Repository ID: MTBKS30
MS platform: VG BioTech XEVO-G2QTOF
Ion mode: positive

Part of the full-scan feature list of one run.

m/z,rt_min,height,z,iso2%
107.950,0.06,3.0e2,-,-
159.964,0.07,3.5e2,-,-
182.988,0.07,3.9e2,-,-
145.929,0.11,3.7e2,-,-
182.986,0.11,4.6e2,-,-
143.957,0.11,2.9e2,-,-
159.968,0.12,3.0e2,-,-
163.942,0.13,4.0e2,-,-
118.942,0.13,4.4e2,-,-
143.959,0.14,3.5e2,-,-
145.929,0.15,2.9e2,-,-
184.984,0.17,3.8e2,-,-
182.984,0.17,4.4e2,-,-
143.958,0.18,3.7e2,-,-
159.967,0.18,3.4e2,-,-
117.935,0.19,3.4e2,-,-
182.989,0.20,3.7e2,-,-
182.982,0.20,4.8e2,-,-
163.940,0.22,4.4e2,-,-
145.932,0.23,3.7e2,-,-
145.928,0.24,3.6e2,-,-
184.988,0.24,2.9e2,-,-
159.967,0.26,3.3e2,-,-
143.959,0.27,4.1e2,-,-
182.984,0.28,4.4e2,1,-
107.952,0.29,2.8e2,-,-
117.934,0.29,3.2e2,-,-
97.968,0.29,3.0e2,-,-
159.963,0.30,3.5e2,-,-
128.950,0.31,6.6e2,-,-
186.953,0.31,5.0e2,-,-
118.942,0.31,4.6e2,-,-
143.958,0.31,3.4e2,-,-
156.968,0.32,2.9e2,-,-
163.943,0.32,3.1e2,1,-
113.961,0.34,3.6e2,-,-
163.940,0.37,4.2e2,-,-
159.969,0.37,3.0e2,-,-
113.961,0.39,2.9e2,-,-
182.985,0.40,4.9e2,-,-
118.943,0.40,4.1e2,-,-
159.968,0.44,2.8e2,-,-
145.930,0.47,3.3e2,-,-
143.959,0.48,3.8e2,-,-
117.935,0.48,3.5e2,-,-
159.965,0.49,2.9e2,-,-
184.986,0.52,2.7e2,-,-
159.969,0.52,2.8e2,-,-
159.966,0.53,3.0e2,-,-
145.932,0.56,3.2e2,-,-
163.939,0.57,4.6e2,-,-
117.933,0.57,3.6e2,-,-
117.936,0.58,3.7e2,-,-
163.941,0.58,5.6e2,-,-
143.959,0.59,3.8e2,-,-
182.985,0.59,4.2e2,1,-
107.952,0.59,3.4e2,-,-
118.940,0.60,2.7e2,-,-
145.930,0.61,2.9e2,-,-
143.957,0.62,3.4e2,-,-
117.934,0.62,3.2e2,-,-
118.943,0.63,3.3e2,-,-
143.957,0.64,3.1e2,-,-
159.964,0.65,4.4e2,-,-
118.944,0.65,3.1e2,-,-
113.964,0.65,4.8e2,-,-
107.951,0.66,2.7e2,-,-
118.940,0.67,2.9e2,-,-
145.930,0.67,2.8e2,-,-
159.969,0.67,3.2e2,-,-
118.944,0.68,3.9e2,-,-
143.960,0.69,2.9e2,-,-
186.963,0.70,3.0e2,-,-
203.920,0.71,3.1e2,-,-
244.948,0.71,2.7e2,-,-
232.925,0.71,3.2e2,-,-
203.924,0.71,2.9e2,-,-
73.534,0.72,3.5e2,-,-
272.948,0.72,3.2e2,-,-
298.942,0.72,4.3e2,-,-
220.986,0.72,3.3e2,-,-
244.001,0.72,3.3e2,-,-
524.901,0.73,4.7e2,-,-
95.043,0.73,2.7e2,-,-
82.013,0.73,5.3e2,-,-
227.983,0.73,3.4e2,-,-
385.931,0.73,7.2e2,-,-
642.886,0.73,4.5e2,-,-
271.950,0.73,3.7e2,-,-
160.994,0.73,3.3e2,-,-
220.983,0.73,5.3e2,-,-
451.900,0.73,3.8e2,-,-
413.920,0.73,3.6e2,-,-
240.953,0.73,3.2e2,-,-
158.010,0.73,3.2e2,-,-
272.944,0.73,4.4e2,-,-
386.927,0.73,3.8e2,-,-
354.937,0.73,3.3e2,-,-
498.906,0.73,3.3e2,-,-
643.888,0.73,3.2e2,-,-
452.893,0.73,3.1e2,-,-
612.878,0.73,2.9e2,-,-
219.985,0.74,5.8e2,-,-
82.537,0.74,5.6e2,-,-
227.987,0.74,5.3e2,-,-
157.016,0.74,5.2e2,-,-
524.916,0.74,4.8e2,-,-
316.953,0.74,4.7e2,-,-
612.888,0.74,3.0e2,-,-
243.002,0.74,4.2e2,-,-
582.907,0.74,2.7e2,-,-
296.947,0.74,5.9e2,-,-
288.957,0.74,4.5e2,-,-
265.016,0.74,4.2e2,-,-
113.009,0.74,4.1e2,-,-
107.000,0.74,5.1e2,-,-
243.997,0.74,4.1e2,-,-
498.916,0.74,4.0e2,-,-
584.898,0.74,3.6e2,1,-
413.872,0.74,3.5e2,-,-
297.946,0.74,3.3e2,-,-
451.906,0.74,3.1e2,-,-
414.916,0.74,2.9e2,-,-
186.956,0.74,2.7e2,-,-
73.532,0.74,6.6e2,-,-
525.907,0.74,5.2e2,-,-
386.932,0.74,5.0e2,-,-
356.934,0.74,4.6e2,-,-
584.894,0.74,4.2e2,-,-
287.961,0.74,3.9e2,-,-
228.969,0.74,3.8e2,-,-
450.903,0.74,3.6e2,-,-
94.545,0.74,3.2e2,-,-
315.956,0.74,2.9e2,-,-
411.925,0.75,7.1e2,-,-
66.019,0.75,5.6e2,-,-
214.914,0.75,2.7e2,-,-
220.980,0.75,5.4e2,-,-
204.970,0.75,5.4e2,-,-
354.932,0.75,5.1e2,-,-
452.911,0.75,3.8e2,-,-
413.926,0.75,3.5e2,-,-
263.935,0.75,3.5e2,-,-
385.930,0.75,7.2e2,-,-
106.004,0.75,4.8e2,-,-
242.914,0.75,4.0e2,-,-
497.908,0.75,3.7e2,-,-
583.897,0.75,2.9e2,-,-
610.891,0.75,2.7e2,-,-
314.956,0.75,5.2e2,-,-
240.954,0.75,3.2e2,-,-
158.012,0.75,3.0e2,-,-
470.914,0.75,3.0e2,-,-
158.014,0.75,2.8e2,-,-
123.039,0.75,2.8e2,-,-
243.999,0.76,3.4e2,-,-
611.896,0.76,2.9e2,-,-
203.922,0.76,2.7e2,-,-
153.949,0.76,2.7e2,-,-
525.912,0.76,2.7e2,-,-
385.881,0.76,3.7e2,1,28
232.922,0.76,2.9e2,-,-
452.904,0.76,2.8e2,-,-
149.953,0.76,4.0e2,-,-
296.954,0.76,3.0e2,-,-
226.993,0.76,6.4e2,-,-
298.940,0.76,2.7e2,-,-
231.918,0.76,4.9e2,-,-
526.911,0.76,2.9e2,1,-
638.879,0.77,5.1e2,-,-
265.021,0.77,3.4e2,-,-
263.931,0.77,3.2e2,-,-
198.940,0.77,2.8e2,-,-
314.952,0.77,4.3e2,-,-
299.893,0.77,2.9e2,-,-
385.923,0.77,3.3e2,-,-
296.939,0.78,2.8e2,-,-
352.883,0.78,5.7e2,-,-
434.843,0.78,5.4e2,1,54
351.884,0.78,3.0e2,-,-
434.849,0.78,6.4e2,1,45
237.903,0.78,5.5e2,-,-
324.875,0.78,3.6e2,-,-
129.138,0.78,3.4e2,-,-
519.806,0.79,3.3e2,-,-
406.828,0.79,7.1e2,-,-
574.758,0.79,4.7e2,-,-
294.850,0.79,2.8e2,-,-
742.669,0.79,4.0e2,-,-
826.639,0.79,3.5e2,-,-
492.789,0.79,3.1e2,-,-
658.712,0.79,6.0e2,-,-
146.162,0.79,3.9e2,-,-
994.560,0.79,3.4e2,-,-
442.802,0.80,5.1e2,-,-
574.747,0.80,4.1e2,-,-
910.595,0.80,3.1e2,-,-
824.641,0.80,3.0e2,-,-
459.771,0.80,4.3e2,-,-
210.884,0.80,3.9e2,-,-
